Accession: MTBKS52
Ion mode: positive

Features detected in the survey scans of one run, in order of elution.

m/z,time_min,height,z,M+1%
658.631,17.75,5.6e1,-,-
567.570,17.75,5.1e1,-,-
645.615,17.75,4.4e1,-,-
539.538,17.75,3.9e1,-,-
326.898,17.75,1.8e1,-,-
217.111,17.75,1.8e1,-,-
315.191,17.75,9.1e0,-,-
552.563,17.76,5.4e1,-,-
676.672,17.76,5.2e1,-,-
635.625,17.76,5.2e1,-,-
582.602,17.76,5.1e1,-,-
690.690,17.76,4.1e1,-,-
673.636,17.76,3.4e1,-,-
625.648,17.76,2.9e1,-,-
724.694,17.76,2.4e1,-,-
339.351,17.76,1.8e1,-,-
443.342,17.76,1.1e1,-,-
593.586,17.77,5.5e1,-,-
576.562,17.77,5.3e1,-,-
524.530,17.77,4.8e1,1,51
647.626,17.77,4.0e1,-,-
661.628,17.77,3.6e1,-,-
585.621,17.77,1.1e1,-,-
630.595,17.77,5.0e1,-,-
581.580,17.77,4.9e1,-,-
672.645,17.77,4.0e1,-,-
599.534,17.77,4.0e1,-,-
574.538,17.77,3.8e1,-,-
657.628,17.77,3.7e1,-,-
560.522,17.77,3.5e1,-,-
520.492,17.77,3.4e1,-,-
537.518,17.77,3.2e1,-,-
535.507,17.77,3.1e1,-,-
558.512,17.77,2.2e1,-,-
503.433,17.77,1.5e1,-,-
500.528,17.77,1.3e1,-,-
554.575,17.78,4.9e1,-,-
678.693,17.79,5.0e1,-,-
621.618,17.79,5.0e1,-,-
663.666,17.79,4.7e1,-,-
614.565,17.79,4.3e1,-,-
273.175,17.79,3.5e1,-,-
145.993,17.79,3.1e1,-,-
272.893,17.83,4.8e1,-,-
391.803,17.83,2.9e1,-,-
158.012,17.83,2.6e1,-,-
518.725,17.83,2.1e1,-,-
127.972,17.83,2.0e1,-,-
126.971,17.84,2.4e1,-,-
508.719,17.84,2.3e1,-,-
477.724,17.84,2.2e1,-,-
300.911,17.86,4.6e1,-,-
158.003,17.87,2.1e1,-,-
358.824,17.88,4.7e1,-,-
342.814,17.88,1.7e1,-,-
293.867,17.88,4.2e1,-,-
370.849,17.88,2.5e1,-,-
102.096,17.88,1.5e1,-,-
178.996,17.88,1.2e1,-,-
485.732,17.88,8.1e0,-,-
410.780,17.89,2.2e1,-,-
467.843,17.90,8.1e0,-,-
262.866,17.91,2.5e1,-,-
163.996,17.91,2.3e1,-,-
137.994,17.91,2.3e1,-,-
392.783,17.91,1.2e1,-,-
171.998,17.92,4.5e1,-,-
300.903,17.93,2.6e1,-,-
109.027,17.93,2.0e1,-,-
169.988,17.94,5.2e1,-,-
112.967,17.94,4.1e1,-,-
110.524,17.94,3.3e1,-,-
451.797,17.94,2.0e1,-,-
127.462,17.94,1.5e1,-,-
494.814,17.94,4.0e1,-,-
165.989,17.94,2.9e1,-,-
453.799,17.95,5.2e1,-,-
276.903,17.95,2.1e1,-,-
102.510,17.95,9.1e0,-,-
275.898,17.96,5.1e1,-,-
304.900,17.96,4.5e1,-,-
184.986,17.96,4.3e1,-,-
262.874,17.96,3.4e1,-,-
153.008,17.96,2.1e1,-,-
480.736,17.96,1.7e1,-,-
185.927,17.96,1.6e1,-,-
144.989,17.97,3.5e1,-,-
109.025,17.98,1.9e1,-,-
217.877,17.98,1.7e1,-,-
410.794,17.98,1.6e1,-,-
259.900,17.99,4.8e1,-,-
145.942,17.99,3.4e1,-,-
260.881,17.99,3.2e1,-,-
102.096,17.99,1.6e1,-,-
213.897,17.99,1.5e1,-,-
125.475,17.99,1.0e1,-,-
122.968,17.99,8.3e0,-,-
143.966,17.99,4.4e1,-,-
271.905,17.99,2.1e1,-,-
180.999,17.99,2.1e1,-,-
